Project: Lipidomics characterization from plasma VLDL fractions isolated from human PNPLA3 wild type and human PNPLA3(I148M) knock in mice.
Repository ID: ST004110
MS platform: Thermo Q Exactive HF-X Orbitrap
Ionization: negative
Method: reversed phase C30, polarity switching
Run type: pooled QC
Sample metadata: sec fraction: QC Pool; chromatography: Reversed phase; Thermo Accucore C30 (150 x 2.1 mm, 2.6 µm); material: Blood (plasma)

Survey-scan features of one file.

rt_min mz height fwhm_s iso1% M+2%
19.99 477.4083 2.8e4 33 - -
19.99 567.5628 2.4e4 5 - -
19.99 703.4651 2.2e4 5 - -
20.00 462.8887 2.3e4 8 - -
20.00 545.4608 2.3e4 12 - -
20.00 380.1597 2.1e4 12 - -
20.01 693.6584 2.5e4 4 - -
20.01 770.7148 2.2e4 4 - -
20.02 750.5640 2.5e4 15 - -
20.03 531.4623 3.2e4 370 - -
20.03 629.6008 2.8e4 77 - -
20.03 712.6368 2.5e4 50 - -
20.03 718.5741 2.5e4 6 - -
20.03 488.9489 2.2e4 12 - -
20.03 473.9391 2.1e4 6 - -
20.03 693.4988 2.6e4 21 - -
20.03 662.5396 2.5e4 8 - -
20.03 729.6463 2.4e4 11 - -
20.03 744.5956 2.1e4 9 - -
20.04 302.5984 2.7e4 11 - -
20.05 612.5653 3.1e4 5 - -
20.05 501.4162 2.7e4 3 - -
20.05 269.2124 2.4e4 6 - -
20.05 404.0945 2.3e4 10 - -
20.06 260.9163 2.5e4 37 - -
20.06 384.3569 2.4e4 23 - -
20.06 630.8962 2.3e4 27 - -
20.06 407.1875 2.3e4 6 - -
20.06 652.8386 2.2e4 3 - -
20.06 748.6169 2.5e4 12 - -
20.06 539.5318 2.3e4 18 95 -
20.07 633.4600 2.2e4 3 - -
20.07 702.6138 2.2e4 8 - -
20.07 328.9039 2.0e4 11 - -
20.08 666.8543 3.1e4 12 - -
20.08 483.4239 2.7e4 130 - -
20.08 226.0071 2.6e4 14 - -
20.08 634.8907 2.1e4 4 - -
20.10 682.6441 2.5e4 13 - -
20.10 568.8896 2.2e4 5 - -
20.10 616.8804 2.2e4 9 - -
20.12 511.5005 2.7e4 15 - -
20.12 562.4517 2.5e4 15 - -
20.12 693.6585 2.4e4 7 - -
20.12 441.4224 2.1e4 5 - -
20.13 569.4598 2.1e4 5 - -
20.13 649.5145 2.1e4 6 - -
20.14 665.6281 2.8e4 25 - -
20.14 549.5256 2.7e4 8 - -
20.14 621.4857 2.7e4 3 - -
20.14 214.5466 2.6e4 13 - -
20.14 703.4648 2.3e4 9 - -
20.14 727.6459 2.3e4 10 - -
20.14 525.4521 2.2e4 10 - -
20.14 675.5903 5.8e4 86 - -
20.14 539.4863 2.7e4 34 - -
20.14 275.9385 2.1e4 6 - -
20.15 771.5631 2.6e4 26 - -
20.16 349.8749 2.2e4 17 - -
20.17 201.1128 2.2e4 17 - -
20.17 663.5519 2.1e4 7 - -
20.17 617.5216 2.9e4 25 - -
20.17 309.9760 2.7e4 34 - -
20.17 596.5719 2.2e4 7 - -
20.18 226.9657 5.9e4 16 - -
20.19 729.6466 2.3e4 28 - -
20.19 545.4610 2.3e4 13 - -
20.20 702.5868 2.2e4 6 - -
20.21 666.8547 2.5e4 7 - -
20.21 214.5448 2.5e4 6 - -
20.21 721.5300 2.3e4 3 - -
20.21 704.6239 2.1e4 3 - -
20.22 446.9060 3.5e4 174 - -
20.22 462.3229 2.5e4 12 - -
20.22 485.4030 2.4e4 6 - -
20.22 526.8165 2.3e4 15 - -
20.22 568.8898 2.2e4 3 - -
20.23 562.4519 2.3e4 8 - -
20.24 362.9408 3.5e4 195 - -
20.24 734.7487 2.4e4 12 - -
20.24 371.0663 2.3e4 9 - -
20.24 605.5130 2.2e4 7 - -
20.24 265.9508 3.0e4 24 - -
20.24 240.0589 2.6e4 13 - -
20.25 300.9122 2.4e4 22 - -
20.26 211.0461 2.9e4 43 - -
20.26 317.9514 2.3e4 20 - -
20.26 514.2849 2.3e4 8 - -
20.27 415.9249 3.0e4 62 - -
20.27 570.8250 2.6e4 27 - -
20.28 328.9039 2.5e4 9 - -
20.28 479.4472 2.2e4 20 - -
20.28 380.1596 2.2e4 3 - -
20.28 214.5492 2.2e4 5 - -
20.29 693.6589 2.6e4 3 - -
20.29 414.9846 4.3e4 112 - -
20.30 280.9752 2.3e4 33 - -
20.30 682.6439 2.3e4 7 - -
20.30 537.4336 2.2e4 9 - -
20.30 485.9579 2.0e4 9 - -
20.31 655.1599 2.4e4 24 - -
20.32 528.4525 2.4e4 8 - -
20.32 361.1637 2.1e4 12 - -
20.33 689.6075 2.3e4 7 - -
20.34 696.6418 2.8e4 19 - -
20.35 214.5458 2.6e4 4 - -
20.35 264.9887 2.2e4 16 - -
20.35 207.9893 2.1e4 9 - -
20.36 332.9220 2.8e4 40 - -
20.36 239.0669 2.3e4 3 - -
20.37 226.9649 5.4e4 15 - -
20.37 323.9408 2.4e4 15 - -
20.37 713.6937 2.0e4 15 - -
20.38 727.6464 2.8e4 6 - -
20.38 308.9164 2.6e4 26 - -
20.38 633.6198 2.2e4 4 - -
20.39 249.9639 2.8e4 29 - -
20.39 275.9386 2.6e4 15 - -
20.40 232.9316 2.3e4 13 - -
20.41 407.1875 2.6e4 27 - -
20.41 535.9347 2.2e4 7 - -
20.42 639.5961 2.5e4 11 - -
20.42 539.5316 2.4e4 11 - -
20.42 540.8327 2.0e4 11 - -
20.43 380.1596 2.8e4 39 - -
20.43 771.5626 2.3e4 8 - -
20.43 328.9040 2.2e4 9 - -
20.44 618.8774 2.6e4 9 - -
20.44 605.5132 2.5e4 9 - -
20.44 371.0662 2.3e4 10 - -
20.45 214.5460 2.6e4 4 - -
20.45 573.4552 2.4e4 5 - -
20.45 676.5919 2.4e4 13 - -
20.45 789.8079 2.1e4 6 - -
20.46 711.6332 4.5e4 85 - -
20.46 525.4898 4.0e4 332 - -
20.46 828.6237 3.1e4 233 - -
20.46 638.5997 3.0e4 7 - -
20.46 778.5956 2.8e4 49 - -
20.46 662.5393 2.6e4 4 - -
20.46 682.6440 2.5e4 14 - -
20.46 570.8250 2.3e4 21 - -
20.46 713.6942 2.3e4 2 - -
20.47 709.6744 3.7e4 41 - -
20.47 663.5516 2.6e4 10 - -
20.47 715.5003 2.4e4 6 - -
20.47 507.4785 2.3e4 10 - -
20.47 503.4310 2.0e4 6 - -
20.48 566.8926 3.0e4 14 - -
20.48 564.8953 2.7e4 38 - -
20.48 568.8894 2.2e4 13 - -
20.49 633.4601 2.1e4 4 - -
20.50 634.5083 3.4e4 38 - -
20.50 539.8640 2.9e4 5 - -
20.50 666.8545 2.3e4 9 - -
20.50 514.2848 2.2e4 3 - -
20.50 526.8162 2.2e4 9 - -
20.50 630.8961 2.2e4 8 - -
20.50 718.5740 2.1e4 9 - -
20.51 302.5970 2.5e4 7 - -
20.51 668.6099 4.0e4 71 - -
20.51 565.4630 3.0e4 42 - -
20.51 488.9487 2.1e4 4 - -
20.52 545.4610 2.8e4 17 - -
20.52 529.4293 2.8e4 54 - -
20.53 705.5776 3.1e4 67 - -
20.53 825.7727 2.4e4 3 - -
20.53 713.6198 2.2e4 8 - -
20.54 501.4158 2.3e4 8 - -
20.54 757.6778 2.2e4 8 - -
20.54 777.5924 3.0e4 44 - -
20.54 674.5768 2.8e4 19 - -
20.54 581.4575 2.7e4 25 - -
20.54 477.4084 2.5e4 40 - -
20.54 227.0049 2.3e4 40 - -
20.54 361.1636 2.2e4 6 - -
20.54 461.1595 2.1e4 5 - -
20.54 561.5022 2.1e4 10 - -
20.55 686.6212 5.3e4 73 - -
20.55 530.9343 2.9e4 85 - -
20.55 693.6584 2.8e4 14 - -
20.55 562.4518 2.5e4 17 - -
20.55 404.0941 2.2e4 5 - -
20.56 226.9653 4.2e4 18 - -
20.56 590.8318 2.8e4 14 - -
20.56 727.6464 2.7e4 4 - -
20.56 451.4159 2.6e4 57 - -
20.56 693.4989 2.3e4 16 - -
20.57 483.9610 2.4e4 24 - -
20.57 608.4929 2.4e4 4 - -
20.57 605.5130 2.3e4 11 - -
20.57 595.5942 2.1e4 8 - -
20.57 569.4782 2.1e4 4 - -
20.58 639.5962 3.1e4 3 - -
20.58 751.7013 3.1e4 6 - -
20.58 292.0902 2.7e4 57 - -
20.58 201.9404 2.7e4 41 - -
20.58 384.3567 2.2e4 14 - -
20.58 739.6650 3.6e4 59 - -
20.58 237.0759 2.8e4 47 - -
